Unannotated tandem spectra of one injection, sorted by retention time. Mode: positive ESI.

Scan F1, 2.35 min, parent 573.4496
"195.034","90"
"279.230","86"
"295.197","28"
"317.181","89"
"385.335","24"
"439.345","37"
"453.186","111"
"471.191","43"
"513.216","23"
"513.320","44"
"515.295","14"
"537.425","26"
"555.439","170"
"573.443","1000"

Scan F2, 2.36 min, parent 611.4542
"232.983","50"
"279.234","65"
"295.193","982"
"313.202","264"
"355.218","81"
"390.358","113"
"404.369","74"
"551.431","1000"
"551.488","96"
"558.460","266"
"569.453","78"
"576.462","577"
"576.493","114"
"594.478","503"

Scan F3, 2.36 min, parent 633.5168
"59.063","135"
"377.193","156"
"453.182","30"
"548.354","46"
"573.420","707"
"574.420","47"
"591.430","160"
"633.512","1000"

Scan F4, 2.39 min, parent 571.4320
"133.082","26"
"195.037","41"
"217.020","46"
"259.066","18"
"314.984","63"
"371.220","55"
"372.231","34"
"377.262","45"
"453.184","19"
"511.202","178"
"513.235","20"
"513.262","25"
"518.455","15"
"571.435","1000"

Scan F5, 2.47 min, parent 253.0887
"59.062","438"
"116.968","669"
"134.979","59"
"195.036","1000"
"253.090","105"

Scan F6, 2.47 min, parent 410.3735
"59.062","417"
"71.088","39"
"113.136","58"
"115.076","70"
"149.022","1000"
"167.034","102"
"216.151","41"
"261.149","119"
"279.153","137"
"328.231","76"
"336.189","60"
"375.321","73"
"393.234","273"
"393.324","50"

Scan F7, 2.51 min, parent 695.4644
"100.112","32"
"184.072","33"
"203.010","57"
"217.020","36"
"262.087","104"
"391.236","32"
"501.376","72"
"554.334","1000"
"579.554","58"
"580.541","494"
"605.208","208"
"635.424","284"
"695.457","571"

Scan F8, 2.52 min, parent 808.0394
"487.280","257"
"546.351","1000"
"808.036","225"

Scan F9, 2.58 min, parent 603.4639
"321.210","1000"
"339.222","178"
"603.466","824"

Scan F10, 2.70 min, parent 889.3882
"59.062","65"
"195.036","325"
"253.089","1000"
"695.359","297"
"831.345","38"
"889.389","236"

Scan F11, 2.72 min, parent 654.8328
"337.023","59"
"393.086","60"
"469.118","32"
"525.179","177"
"581.242","598"
"582.245","140"
"637.304","1000"
"638.309","370"

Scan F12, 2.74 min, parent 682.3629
"393.082","8"
"525.178","23"
"581.244","113"
"622.335","7"
"637.302","197"
"682.361","1000"

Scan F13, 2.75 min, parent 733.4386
"59.061","38"
"89.061","6"
"96.041","7"
"97.078","126"
"217.022","6"
"613.417","7"
"629.256","11"
"635.394","37"
"637.302","7"
"660.287","8"
"671.374","11"
"715.541","24"
"733.442","1000"

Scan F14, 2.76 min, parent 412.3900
"59.064","573"
"100.113","17"
"109.099","18"
"217.018","85"
"218.021","46"
"232.981","53"
"292.995","38"
"293.017","40"
"377.335","123"
"395.357","34"
"412.390","1000"

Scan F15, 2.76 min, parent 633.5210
"59.063","133"
"195.035","18"
"353.198","17"
"355.215","17"
"633.521","1000"

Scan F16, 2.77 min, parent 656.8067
"525.175","34"
"526.185","48"
"527.182","100"
"581.244","125"
"582.252","74"
"583.249","392"
"637.305","316"
"638.303","33"
"639.311","1000"
"640.308","63"
"654.328","48"
"656.812","82"

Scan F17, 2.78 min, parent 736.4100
"83.086","10"
"100.114","103"
"457.083","5"
"637.294","11"
"736.409","1000"

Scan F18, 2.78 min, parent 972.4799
"336.138","50"
"525.182","41"
"581.245","174"
"637.304","1000"
"654.330","240"
"659.286","31"
"972.485","256"

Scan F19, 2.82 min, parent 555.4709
"59.062","331"
"223.064","71"
"268.004","63"
"281.048","52"
"282.047","50"
"355.073","136"
"356.072","281"
"371.103","125"
"372.102","324"
"435.327","80"
"495.207","85"
"519.472","58"
"538.154","64"
"555.471","1000"

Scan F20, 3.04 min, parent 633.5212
"59.062","135"
"353.195","19"
"491.192","10"
"491.220","22"
"527.191","13"
"633.517","1000"

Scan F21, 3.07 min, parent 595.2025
"59.063","178"
"280.238","80"
"391.357","117"
"392.365","100"
"406.379","78"
"488.058","77"
"524.454","129"
"542.445","79"
"542.479","118"
"559.472","340"
"560.475","1000"
"577.490","203"
"578.490","600"
"595.202","538"

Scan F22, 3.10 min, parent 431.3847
"116.966","201"
"163.145","71"
"173.131","105"
"175.146","39"
"181.160","38"
"195.035","466"
"198.185","67"
"226.177","104"
"228.195","197"
"237.082","691"
"244.189","232"
"273.255","47"
"413.346","111"
"431.385","1000"

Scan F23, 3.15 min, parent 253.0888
"59.063","339"
"114.953","33"
"116.968","609"
"134.978","48"
"195.035","1000"
"253.089","138"

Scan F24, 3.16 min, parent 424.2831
"71.089","38"
"107.089","31"
"133.088","103"
"149.022","177"
"230.211","45"
"237.144","196"
"239.148","501"
"266.157","146"
"389.332","133"
"407.285","121"
"407.337","256"
"407.358","151"
"422.273","31"
"424.280","1000"

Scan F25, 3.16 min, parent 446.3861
"59.064","479"
"60.060","85"
"60.069","119"
"281.237","276"
"349.298","41"
"428.348","136"
"446.390","1000"

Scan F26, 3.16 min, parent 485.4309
"59.061","87"
"100.113","787"
"427.171","352"
"485.430","1000"

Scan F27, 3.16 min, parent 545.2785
"91.054","108"
"183.045","165"
"229.002","408"
"240.087","63"
"272.053","131"
"321.245","55"
"379.111","60"
"435.167","1000"
"545.279","463"

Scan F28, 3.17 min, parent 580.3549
"116.967","107"
"195.035","1000"
"545.473","34"
"562.492","71"
"563.450","69"
"580.356","246"

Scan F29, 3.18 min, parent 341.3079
"59.062","925"
"91.058","248"
"152.066","721"
"165.067","223"
"167.087","168"
"171.052","57"
"181.063","233"
"219.051","64"
"229.040","295"
"247.046","136"
"259.066","627"
"296.308","224"
"323.228","623"
"341.307","1000"

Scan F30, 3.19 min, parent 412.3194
"57.072","75"
"85.102","64"
"89.057","64"
"100.115","90"
"107.071","179"
"217.014","122"
"218.020","236"
"232.985","160"
"275.259","1000"
"293.001","68"
"352.040","94"
"377.337","194"
"395.289","208"
"412.319","192"

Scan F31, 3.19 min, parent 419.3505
"57.069","25"
"71.085","45"
"85.104","55"
"149.022","256"
"167.036","116"
"275.164","33"
"309.212","105"
"314.981","35"
"383.332","20"
"401.328","524"
"419.346","1000"

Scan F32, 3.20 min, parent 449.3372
"59.063","647"
"83.051","128"
"117.010","358"
"147.021","260"
"159.021","102"
"165.030","134"
"179.049","93"
"243.018","1000"
"361.091","95"
"367.280","594"
"389.259","148"
"417.159","388"
"431.358","114"
"449.339","535"

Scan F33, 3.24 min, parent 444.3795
"59.063","402"
"100.112","102"
"309.207","152"
"310.215","357"
"323.223","301"
"324.230","1000"
"325.230","83"
"328.224","74"
"341.233","65"
"342.242","220"
"384.250","232"
"384.280","46"
"402.278","68"
"444.379","513"

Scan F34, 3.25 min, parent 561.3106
"217.018","1000"
"367.283","107"
"561.308","297"

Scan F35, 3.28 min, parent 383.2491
"323.227","1000"
"324.222","43"
"341.237","217"
"383.251","297"

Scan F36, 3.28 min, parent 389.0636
"116.968","267"
"134.979","38"
"195.035","1000"
"329.242","86"
"371.054","197"
"389.063","64"

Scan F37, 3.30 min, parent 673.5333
"329.241","1000"
"367.284","164"
"389.259","31"
"613.414","56"
"613.497","44"
"673.532","486"

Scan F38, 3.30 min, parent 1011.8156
"309.212","54"
"383.245","64"
"635.489","69"
"653.510","48"
"667.517","1000"
"727.545","40"
"951.744","55"
"951.784","104"
"1011.808","739"

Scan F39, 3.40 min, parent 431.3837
"116.968","203"
"121.103","49"
"161.032","65"
"163.149","56"
"175.148","132"
"195.035","703"
"211.165","64"
"227.163","39"
"228.192","139"
"237.082","981"
"244.189","138"
"244.248","81"
"312.288","39"
"431.384","1000"

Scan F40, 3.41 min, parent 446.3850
"59.062","568"
"60.062","18"
"60.069","91"
"263.240","26"
"281.257","132"
"309.214","125"
"342.002","58"
"386.288","31"
"405.229","143"
"411.375","107"
"411.394","80"
"429.340","71"
"446.384","1000"

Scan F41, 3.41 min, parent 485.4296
"59.065","100"
"83.085","64"
"100.114","510"
"291.189","84"
"323.231","178"
"324.232","245"
"382.370","169"
"384.253","137"
"468.346","107"
"485.431","1000"

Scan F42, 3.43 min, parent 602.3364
"217.021","461"
"219.178","105"
"220.161","42"
"221.171","217"
"222.184","84"
"250.184","328"
"266.167","115"
"362.297","287"
"408.313","752"
"482.208","248"
"482.232","155"
"584.465","114"
"602.338","1000"

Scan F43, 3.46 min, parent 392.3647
"59.062","566"
"71.087","47"
"149.023","1000"
"150.027","477"
"163.076","44"
"167.033","131"
"168.037","62"
"256.263","62"
"271.944","33"
"279.163","37"
"280.163","79"
"392.362","303"

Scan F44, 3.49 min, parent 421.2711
"59.062","184"
"113.001","293"
"169.026","878"
"195.051","118"
"257.002","219"
"275.011","164"
"297.908","97"
"301.003","98"
"326.040","221"
"338.970","295"
"386.335","611"
"404.142","114"
"404.348","114"
"421.270","1000"

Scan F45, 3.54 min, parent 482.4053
"89.062","129"
"133.086","119"
"177.115","55"
"283.175","583"
"359.997","29"
"419.370","102"
"429.367","50"
"429.381","99"
"447.373","26"
"447.388","91"
"465.373","219"
"465.415","45"
"482.410","1000"

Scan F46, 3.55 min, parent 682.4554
"59.063","53"
"353.197","65"
"531.274","227"
"581.277","196"
"597.400","72"
"637.337","1000"
"665.332","89"
"665.464","76"
"682.463","476"

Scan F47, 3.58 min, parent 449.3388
"59.062","1000"
"161.138","34"
"195.039","55"
"282.050","44"
"372.100","38"
"388.977","52"
"405.042","53"
"431.349","55"
"432.365","110"
"449.336","942"

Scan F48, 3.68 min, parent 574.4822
"161.129","34"
"277.214","235"
"279.230","269"
"369.324","35"
"373.319","39"
"442.334","32"
"445.339","37"
"455.350","50"
"473.360","80"
"521.441","53"
"539.444","170"
"556.457","36"
"557.456","1000"
"574.476","836"

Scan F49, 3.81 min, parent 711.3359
"59.063","100"
"711.330","1000"

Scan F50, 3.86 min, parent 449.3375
"59.063","903"
"195.032","44"
"431.381","35"
"449.335","1000"

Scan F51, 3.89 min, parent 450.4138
"59.063","223"
"89.059","81"
"119.082","37"
"133.089","38"
"151.097","179"
"285.278","36"
"341.065","81"
"347.315","1000"
"415.358","371"
"433.207","45"
"433.224","57"
"433.357","73"
"433.382","258"
"450.410","282"

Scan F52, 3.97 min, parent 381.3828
"59.062","89"
"172.941","318"
"172.956","102"
"190.953","107"
"195.031","54"
"195.125","126"
"221.135","29"
"232.968","29"
"238.995","428"
"260.956","198"
"262.975","31"
"321.207","35"
"336.332","118"
"381.385","1000"

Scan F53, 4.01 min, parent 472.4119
"59.063","348"
"103.076","28"
"277.212","46"
"281.200","23"
"373.392","40"
"391.381","28"
"391.392","55"
"409.403","296"
"413.264","269"
"413.276","64"
"437.391","175"
"437.416","44"
"455.415","112"
"472.409","1000"

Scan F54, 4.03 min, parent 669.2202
"59.062","243"
"396.818","9"
"440.978","19"
"542.457","21"
"652.362","35"
"669.222","1000"

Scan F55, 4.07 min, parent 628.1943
"223.063","247"
"241.077","69"
"266.999","213"
"281.048","167"
"285.009","65"
"297.088","62"
"341.016","172"
"355.069","1000"
"371.100","912"
"429.091","166"
"445.117","247"
"593.146","65"
"611.169","86"
"628.192","538"

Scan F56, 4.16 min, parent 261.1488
"98.977","1000"
"99.977","375"
"140.000","104"
"142.095","210"
"158.995","139"
"159.032","445"
"160.001","56"
"160.034","391"
"201.033","63"
"220.051","196"
"243.212","206"

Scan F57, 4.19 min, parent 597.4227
"149.131","22"
"305.177","42"
"317.175","52"
"317.190","32"
"319.198","144"
"335.180","22"
"516.484","54"
"526.486","55"
"544.477","300"
"562.484","385"
"580.492","101"
"580.511","29"
"580.538","43"
"597.421","1000"

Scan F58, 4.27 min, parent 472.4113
"59.061","1000"
"195.034","49"
"301.141","31"
"351.262","66"
"352.249","133"
"370.269","170"
"409.398","430"
"412.306","72"
"413.266","603"
"414.262","135"
"414.277","72"
"437.242","111"
"472.418","933"

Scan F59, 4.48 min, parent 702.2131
"223.060","168"
"267.000","148"
"281.049","201"
"297.083","153"
"341.019","222"
"355.070","728"
"359.026","59"
"371.102","604"
"429.087","475"
"445.120","445"
"503.109","33"
"519.133","56"
"667.178","188"
"702.211","1000"

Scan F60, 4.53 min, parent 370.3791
"59.062","1000"
"109.103","48"
"195.027","57"
"227.136","39"
"232.985","31"
"312.329","118"
"324.323","37"
"325.330","420"
"335.261","84"
"353.241","125"
"353.330","48"
"353.352","116"

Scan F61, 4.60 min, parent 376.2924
"98.980","30"
"135.118","12"
"256.955","96"
"267.263","33"
"341.287","18"
"341.310","148"
"359.293","57"
"359.314","95"
"359.331","95"
"374.269","155"
"376.294","1000"

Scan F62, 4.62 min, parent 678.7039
"234.231","34"
"304.309","63"
"305.315","44"
"321.315","80"
"322.312","74"
"322.329","53"
"323.322","153"
"324.327","47"
"338.342","387"
"339.345","1000"
"340.351","950"
"341.096","250"
"341.353","427"

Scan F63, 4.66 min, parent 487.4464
"59.062","544"
"125.101","37"
"148.886","27"
"157.108","33"
"195.038","52"
"232.984","47"
"293.211","30"
"367.214","25"
"383.313","56"
"427.013","136"
"427.258","36"
"445.019","84"
"469.364","43"
"487.446","1000"

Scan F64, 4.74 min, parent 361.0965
"91.057","58"
"147.022","94"
"159.082","70"
"163.075","115"
"164.083","85"
"215.146","85"
"223.052","245"
"228.998","87"
"240.987","182"
"242.980","51"
"279.114","102"
"287.022","55"
"305.033","239"
"361.095","1000"

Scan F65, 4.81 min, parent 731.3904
"111.093","804"
"184.074","177"
"463.320","57"
"621.315","29"
"643.286","133"
"646.297","72"
"673.565","30"
"713.488","39"
"731.395","1000"

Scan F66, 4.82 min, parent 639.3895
"223.052","61"
"272.209","56"
"279.115","69"
"280.118","59"
"335.178","76"
"336.181","96"
"453.122","81"
"454.126","188"
"509.184","187"
"510.188","313"
"565.248","94"
"566.250","372"
"621.310","65"
"622.311","1000"

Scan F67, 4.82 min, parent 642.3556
"280.115","31"
"454.129","51"
"509.184","45"
"510.188","80"
"511.192","46"
"512.194","69"
"513.197","105"
"566.250","42"
"568.254","46"
"569.257","113"
"622.316","79"
"624.318","59"
"625.319","1000"
"642.347","140"

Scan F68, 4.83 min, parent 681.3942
"59.063","62"
"335.177","36"
"453.121","56"
"509.183","231"
"565.245","196"
"621.309","1000"
"622.316","48"

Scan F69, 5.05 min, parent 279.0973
"98.976","396"
"149.023","380"
"158.995","294"
"159.032","173"
"171.037","29"
"173.049","48"
"177.009","54"
"177.044","28"
"183.035","44"
"201.047","451"
"205.087","48"
"219.016","35"
"219.055","125"
"279.094","1000"

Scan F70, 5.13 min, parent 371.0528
"59.062","324"
"116.968","521"
"129.053","43"
"134.977","33"
"134.989","55"
"195.035","576"
"267.008","51"
"268.266","98"
"268.957","46"
"295.000","81"
"310.994","304"
"329.011","57"
"355.068","89"
"371.057","1000"

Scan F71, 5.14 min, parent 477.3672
"59.064","1000"
"195.036","120"
"223.047","43"
"279.109","58"
"305.040","30"
"335.183","63"
"361.095","218"
"417.160","880"
"417.298","35"
"417.319","59"
"445.378","36"
"460.290","74"
"477.360","941"

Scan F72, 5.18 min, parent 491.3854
"59.063","857"
"491.384","1000"

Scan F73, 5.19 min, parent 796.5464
"184.074","158"
"613.484","12"
"639.436","25"
"698.524","130"
"733.490","7"
"737.478","58"
"738.333","21"
"796.546","1000"

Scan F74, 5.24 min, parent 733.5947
"184.073","332"
"675.544","1000"
"733.596","117"

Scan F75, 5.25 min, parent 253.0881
"59.063","441"
"116.968","636"
"134.979","57"
"195.037","1000"

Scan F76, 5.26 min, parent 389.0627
"116.968","254"
"134.978","36"
"195.036","1000"
"371.056","194"
"389.065","74"

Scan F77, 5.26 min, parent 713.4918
"162.957","21"
"184.074","102"
"416.196","12"
"444.222","14"
"503.291","54"
"530.426","36"
"654.431","224"
"696.520","7"
"711.206","7"
"713.500","1000"

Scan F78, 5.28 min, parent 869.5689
"184.074","177"
"675.543","1000"
"869.576","214"

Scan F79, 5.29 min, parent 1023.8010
"184.072","141"
"514.448","45"
"519.491","46"
"638.454","298"
"675.544","779"
"675.588","52"
"676.518","35"
"697.532","1000"
"698.546","106"
"1005.618","42"
"1005.664","106"

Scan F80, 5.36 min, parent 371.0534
"59.062","135"
"116.968","365"
"162.947","193"
"195.036","721"
"232.986","50"
"262.253","72"
"263.256","52"
"268.954","88"
"295.001","46"
"311.001","118"
"329.007","202"
"353.041","67"
"361.755","156"
"371.054","1000"

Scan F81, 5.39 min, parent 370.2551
"93.071","12"
"118.920","38"
"136.932","23"
"162.947","222"
"180.957","39"
"222.018","75"
"240.033","34"
"252.147","19"
"262.252","168"
"264.270","14"
"352.047","14"
"355.247","17"
"361.253","263"
"370.259","1000"

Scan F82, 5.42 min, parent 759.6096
"184.073","283"
"701.558","1000"
"759.600","180"

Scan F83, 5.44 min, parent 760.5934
"184.073","305"
"185.076","33"
"701.554","67"
"702.561","1000"
"760.588","374"

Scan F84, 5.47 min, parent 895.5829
"184.073","184"
"701.557","1000"
"895.589","170"

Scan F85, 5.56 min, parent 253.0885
"59.063","435"
"116.968","652"
"134.978","59"
"195.036","1000"
"253.090","114"

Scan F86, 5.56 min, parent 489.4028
"59.062","172"
"116.965","15"
"195.039","51"
"237.085","104"
"295.131","17"
"431.124","45"
"431.357","99"
"431.379","30"
"489.404","1000"

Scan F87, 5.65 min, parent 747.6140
"184.074","385"
"689.555","1000"

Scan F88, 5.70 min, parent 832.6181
"184.071","311"
"219.174","195"
"429.250","31"
"575.294","38"
"647.453","33"
"647.472","35"
"649.505","32"
"676.455","51"
"687.498","51"
"772.541","44"
"774.563","1000"

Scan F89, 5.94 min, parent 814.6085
"184.073","133"
"629.539","36"
"756.550","1000"
"814.602","221"

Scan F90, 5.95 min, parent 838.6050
"184.074","120"
"780.552","1000"
"838.605","146"

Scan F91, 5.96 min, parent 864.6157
"184.074","105"
"806.569","1000"
"864.622","170"

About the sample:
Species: Homo sapiens
Sample: method: positive mode QTOF; material: fasted plasma; clinical group: bipolar disorder (type I)
Dataset: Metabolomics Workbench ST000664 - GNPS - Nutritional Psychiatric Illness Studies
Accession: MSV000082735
